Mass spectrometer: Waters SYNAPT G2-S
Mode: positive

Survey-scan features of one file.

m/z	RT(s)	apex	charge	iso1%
577.518	521	1.2e4	1	38
496.339	521	1.1e4	-	-
783.636	521	1.1e4	-	-
840.525	521	9.3e3	-	-
852.562	521	6.8e3	-	-
478.327	521	6.2e3	-	-
226.120	521	5.9e3	-	-
226.180	525	2.1e3	-	-
627.534	528	7.1e3	-	-
814.536	531	1.1e4	-	-
887.561	537	6.0e3	-	-
521.332	537	2.0e3	-	-
468.388	537	1.8e3	-	-
603.438	540	1.1e4	-	-
809.651	540	1.0e4	-	-
661.513	540	1.0e4	-	-
858.597	540	8.9e3	-	-
587.464	540	8.7e3	-	-
547.471	540	8.5e3	-	-
403.360	540	2.4e3	-	-
519.388	540	2.3e3	-	-
512.414	540	2.2e3	-	-
548.612	540	2.2e3	-	-
639.899	540	2.2e3	-	-
195.124	540	2.1e3	-	-
621.440	540	2.1e3	-	-
97.076	543	2.7e3	-	-
144.982	543	2.7e3	-	-
297.240	543	2.6e3	-	-
308.207	543	2.5e3	-	-
426.217	543	2.4e3	-	-
202.180	543	2.3e3	-	-
472.321	543	2.2e3	-	-
1008.739	543	2.1e3	-	-
647.934	543	2.0e3	-	-
817.642	543	2.0e3	-	-
336.128	543	2.0e3	-	-
733.621	546	1.3e4	-	-
638.607	546	2.6e3	-	-
748.583	550	6.1e3	-	-
892.542	554	1.0e4	1	67
787.655	557	1.0e4	-	-
814.621	560	3.6e3	-	-
669.621	563	8.0e3	-	-
798.541	566	3.6e3	-	-
722.503	566	2.4e3	-	-
495.265	569	9.2e3	1	33
707.490	569	6.4e3	-	-
680.481	569	6.2e3	-	-
736.541	569	6.1e3	1	56
339.289	569	5.9e3	-	-
509.456	569	4.3e3	-	-
343.296	569	3.3e3	-	-
587.463	569	3.1e3	-	-
628.953	569	2.6e3	-	-
441.323	569	2.5e3	-	-
85.101	569	2.4e3	-	-
537.535	572	1.3e4	1	38
561.449	572	2.8e3	-	-
121.101	572	2.4e3	-	-
369.350	572	2.4e3	-	-
266.173	572	2.3e3	-	-
341.265	572	2.0e3	-	-
559.517	575	7.5e3	1	40
575.490	575	3.3e3	-	-
533.454	575	2.4e3	-	-
312.167	575	2.0e3	-	-
280.263	575	1.8e3	-	-
536.613	578	2.2e3	-	-
727.450	578	2.1e3	-	-
692.464	583	2.2e3	-	-
603.437	586	3.5e3	-	-
591.437	586	3.1e3	-	-
121.966	586	2.0e3	-	-
338.230	586	1.9e3	-	-
957.680	586	1.8e3	-	-
661.492	589	2.0e3	-	-
477.305	589	1.9e3	-	-
720.589	592	1.2e4	-	-
617.513	592	7.6e3	-	-
804.490	592	7.5e3	-	-
299.258	592	2.0e3	-	-
609.282	592	1.9e3	-	-
858.598	595	1.3e4	-	-
796.582	595	8.1e3	-	-
535.469	595	3.5e3	-	-
575.466	595	2.7e3	-	-
447.345	595	1.8e3	-	-
775.525	598	1.2e4	-	-
902.584	598	1.0e4	-	-
892.547	598	2.6e3	-	-
104.107	598	2.2e3	-	-
936.564	598	2.1e3	-	-
746.605	604	1.0e4	1	50
784.564	604	4.2e3	-	-
623.887	604	2.1e3	-	-
151.096	604	2.0e3	-	-
200.073	607	2.1e3	-	-
614.482	607	1.9e3	-	-
617.886	607	1.9e3	-	-
421.232	612	3.4e3	-	-
97.076	612	2.9e3	-	-
252.144	612	2.7e3	-	-
195.124	612	2.5e3	-	-
491.373	612	1.9e3	-	-
540.446	612	1.8e3	-	-
464.836	615	3.4e3	-	-
74.097	615	2.2e3	-	-
533.385	615	2.0e3	-	-
651.470	615	2.0e3	-	-
327.229	615	1.9e3	-	-
749.462	615	1.7e3	-	-
695.637	618	6.9e3	-	-
528.404	618	2.1e3	-	-
722.501	618	2.1e3	-	-
692.464	618	1.9e3	-	-
513.323	618	1.9e3	-	-
267.158	618	1.9e3	-	-
729.505	618	1.8e3	-	-
663.494	621	1.2e4	1	47
677.473	621	2.6e3	-	-
625.920	621	2.3e3	-	-
601.875	621	2.0e3	-	-
565.853	621	1.9e3	-	-
214.090	624	3.5e3	-	-
149.107	624	3.0e3	-	-
118.123	624	2.4e3	-	-
365.161	624	2.2e3	-	-
836.087	624	2.1e3	-	-
195.149	624	1.9e3	-	-
604.411	624	1.7e3	-	-
331.215	627	1.8e3	-	-
719.946	630	1.8e3	-	-
700.557	630	1.8e3	-	-
409.279	633	4.1e3	-	-
717.467	633	1.9e3	-	-
303.232	633	1.8e3	-	-
584.473	633	1.8e3	-	-
333.146	633	1.8e3	-	-
800.614	636	4.3e3	-	-
164.128	636	3.5e3	-	-
580.430	636	2.8e3	-	-
647.933	636	2.3e3	2	88
194.118	641	2.5e3	-	-
516.301	641	1.9e3	-	-
453.211	641	1.8e3	-	-
744.578	641	1.8e3	-	-
551.407	644	3.8e3	-	-
392.289	644	2.6e3	-	-
149.132	644	2.0e3	-	-
477.305	644	2.0e3	-	-
503.308	644	1.9e3	-	-
634.449	644	1.9e3	-	-
152.989	644	1.9e3	-	-
85.101	644	1.8e3	-	-
876.586	647	1.2e4	1	53
617.452	647	2.8e3	-	-
841.636	647	2.7e3	-	-
682.633	647	2.2e3	-	-
302.247	647	2.1e3	-	-
289.253	647	2.0e3	-	-
684.203	650	1.0e4	1	67
834.598	650	6.8e3	-	-
569.367	650	5.2e3	-	-
317.115	650	2.9e3	-	-
713.972	650	2.1e3	-	-
601.476	650	2.0e3	-	-
857.601	650	1.9e3	-	-
123.117	650	1.8e3	-	-
121.966	650	1.8e3	-	-
385.234	650	1.8e3	-	-
823.607	653	9.4e3	1	45
807.634	653	6.3e3	-	-
285.242	653	4.8e3	-	-
773.616	653	2.5e3	-	-
310.235	653	2.1e3	-	-
216.129	653	1.8e3	-	-
670.448	656	2.1e3	-	-
579.862	656	1.8e3	-	-
233.078	659	7.9e3	-	-
135.117	659	2.0e3	-	-
519.387	662	2.4e3	-	-
558.415	662	2.0e3	-	-
132.102	662	1.9e3	-	-
632.396	662	1.9e3	-	-
722.502	662	1.7e3	-	-
700.556	665	1.8e3	-	-
230.165	670	2.4e3	-	-
319.226	670	1.9e3	-	-
623.887	670	1.6e3	-	-
617.512	673	5.8e3	-	-
194.118	673	2.3e3	-	-
1140.819	673	2.1e3	-	-
338.230	673	2.1e3	-	-
617.886	673	2.0e3	-	-
152.989	673	2.0e3	-	-
727.951	673	1.8e3	-	-
521.455	676	1.9e3	-	-
790.552	679	3.5e3	-	-
519.380	679	2.1e3	-	-
823.607	682	8.2e3	1	52
807.634	682	7.1e3	-	-
751.523	682	6.9e3	1	57
104.107	682	2.7e3	-	-
767.498	685	1.2e4	1	46
878.585	685	7.0e3	-	-
369.351	685	1.9e3	-	-
312.167	688	2.2e3	-	-
303.231	688	2.0e3	-	-
301.215	691	1.8e3	-	-
528.404	694	2.0e3	-	-
309.204	699	3.3e3	-	-
121.040	699	2.6e3	-	-
558.415	699	2.1e3	-	-
509.456	699	2.0e3	-	-
673.486	699	2.0e3	-	-
365.161	699	2.0e3	-	-
132.102	699	1.8e3	-	-
591.436	699	1.7e3	-	-
335.125	702	9.4e3	-	-
538.521	702	2.1e3	-	-
333.146	702	1.8e3	-	-
397.295	702	1.7e3	-	-
836.610	708	7.5e3	1	44
195.149	708	1.9e3	-	-
634.452	711	2.9e3	-	-
172.095	711	2.2e3	-	-
427.282	711	1.9e3	-	-
337.273	714	1.3e4	-	-
263.237	714	2.4e3	-	-
576.475	717	2.9e3	-	-
665.529	717	2.7e3	-	-
302.248	717	1.9e3	-	-
121.966	717	1.9e3	-	-
308.207	723	2.6e3	-	-
114.091	723	2.5e3	-	-
74.097	723	2.0e3	-	-
224.128	728	2.2e3	-	-
516.301	728	2.0e3	-	-
310.235	728	1.9e3	-	-
749.037	728	1.9e3	-	-
331.215	728	1.7e3	-	-
746.568	731	1.2e4	1	44
560.502	731	3.3e3	-	-
538.492	731	1.9e3	-	-
133.068	731	1.8e3	-	-
696.649	734	1.2e4	1	45
601.518	734	9.2e3	1	42
656.536	734	5.2e3	-	-
344.228	734	2.0e3	-	-
385.234	734	1.9e3	-	-
560.327	737	2.6e3	-	-
706.487	737	1.7e3	-	-
340.761	740	4.0e3	-	-
566.427	740	3.9e3	-	-
121.101	740	2.2e3	-	-
648.437	740	2.0e3	-	-
693.621	743	1.7e3	-	-
229.141	746	1.0e4	-	-
799.668	746	7.4e3	1	51
837.623	746	4.3e3	-	-
266.172	746	2.1e3	-	-
519.376	746	2.1e3	-	-
327.229	746	1.9e3	-	-
559.516	746	1.7e3	-	-
168.149	749	3.6e3	-	-
426.218	749	2.6e3	-	-
639.899	749	2.5e3	-	-
114.111	749	2.4e3	-	-
210.160	749	2.1e3	-	-
701.532	749	2.1e3	-	-
623.887	749	1.8e3	-	-
151.097	749	1.8e3	-	-
857.601	749	1.7e3	-	-
773.652	752	6.7e3	-	-
813.683	752	6.0e3	-	-
165.138	752	3.1e3	-	-
144.982	752	2.7e3	-	-
226.180	752	2.4e3	-	-
273.167	752	2.4e3	-	-
584.474	752	2.0e3	-	-
709.495	757	1.9e3	-	-
604.524	760	2.7e3	-	-
150.027	760	1.7e3	-	-
588.550	763	5.5e3	-	-
565.854	763	1.9e3	-	-
714.474	763	1.8e3	-	-
214.253	766	3.4e3	-	-
683.500	766	2.1e3	-	-
148.112	772	3.4e3	-	-
137.096	772	3.0e3	-	-
501.338	772	3.0e3	-	-
381.252	775	6.4e3	-	-
327.229	775	2.1e3	-	-
437.313	775	2.1e3	-	-
302.247	775	1.8e3	-	-
277.105	778	2.4e3	-	-
321.131	778	2.3e3	-	-
609.880	781	3.0e3	-	-
139.086	781	2.1e3	-	-
392.288	781	1.8e3	-	-
799.668	786	7.3e3	1	49
837.622	786	3.0e3	-	-
262.113	786	3.0e3	-	-
133.068	786	1.9e3	-	-
336.129	789	2.3e3	-	-
516.302	789	1.9e3	-	-
229.086	795	2.4e3	-	-
653.906	798	3.3e3	-	-
645.400	798	3.1e3	-	-
595.371	798	2.8e3	-	-
727.449	798	2.7e3	-	-
587.867	798	2.6e3	-	-
661.912	798	2.4e3	-	-
631.893	801	3.4e3	-	-
557.347	801	3.2e3	-	-
705.436	801	3.0e3	-	-
660.438	801	2.6e3	-	-
697.933	801	2.6e3	-	-
319.226	801	2.5e3	-	-
350.254	804	7.7e3	-	-
473.320	804	5.1e3	-	-
250.178	804	3.9e3	-	-
569.432	804	3.8e3	-	-
326.378	804	3.5e3	-	-
711.504	807	1.3e4	2	78
428.374	807	1.2e4	1	32
402.357	807	1.2e4	1	27
755.534	807	8.4e3	2	64
619.469	807	4.3e3	-	-
733.522	810	1.2e4	2	65
557.412	810	1.0e4	2	60
579.927	810	8.2e3	-	-
535.399	810	7.5e3	-	-
814.073	810	6.7e3	2	57
584.927	810	6.0e3	2	72
256.263	810	5.9e3	-	-
562.914	810	5.6e3	2	85
388.394	810	5.3e3	-	-
964.711	810	4.8e3	-	-
920.686	810	4.8e3	-	-
1008.738	810	4.5e3	-	-
1052.765	810	4.4e3	-	-
1096.792	810	4.3e3	-	-
876.659	810	4.3e3	-	-
836.087	810	4.1e3	-	-
1184.845	810	4.0e3	-	-
629.510	810	3.9e3	-	-
857.601	810	3.9e3	-	-
651.471	810	3.8e3	-	-
251.046	810	3.4e3	-	-
596.596	810	3.4e3	-	-
1168.849	815	1.2e4	1	70
540.901	815	6.8e3	2	65
832.632	815	5.0e3	-	-
700.558	815	4.8e3	-	-
606.941	815	4.6e3	-	-
497.379	815	4.4e3	-	-
673.488	815	4.4e3	-	-
669.946	815	4.1e3	-	-
647.933	815	4.1e3	-	-
656.538	815	4.1e3	-	-
529.370	815	4.0e3	-	-
475.323	815	3.9e3	-	-
628.954	815	3.8e3	2	118
474.863	815	3.5e3	-	-
625.920	815	3.5e3	-	-
692.463	815	3.5e3	-	-
491.373	815	3.3e3	-	-
783.572	818	1.2e4	1	57
772.612	818	1.0e4	1	47
505.388	818	8.9e3	-	-
518.889	818	6.6e3	2	62
336.326	818	5.0e3	-	-
503.324	818	4.6e3	-	-
735.522	818	4.1e3	-	-
744.577	818	3.8e3	-	-
906.686	818	3.8e3	-	-
444.333	818	3.3e3	-	-
714.588	818	3.3e3	-	-
284.294	821	9.3e3	-	-
391.284	821	9.2e3	-	-
728.590	821	8.6e3	1	47
113.133	821	8.1e3	-	-
368.425	821	7.6e3	-	-
455.336	821	6.2e3	-	-
279.159	821	6.0e3	-	-
167.034	821	5.8e3	-	-
640.535	821	5.6e3	-	-
447.345	821	4.1e3	-	-
95.086	821	3.9e3	-	-
226.216	821	3.8e3	-	-
329.323	821	3.7e3	-	-
421.332	821	3.3e3	-	-
352.320	821	3.2e3	-	-
411.310	824	8.7e3	-	-
393.299	824	8.3e3	-	-
71.086	824	7.9e3	-	-
85.101	824	4.8e3	-	-
596.507	824	4.5e3	-	-
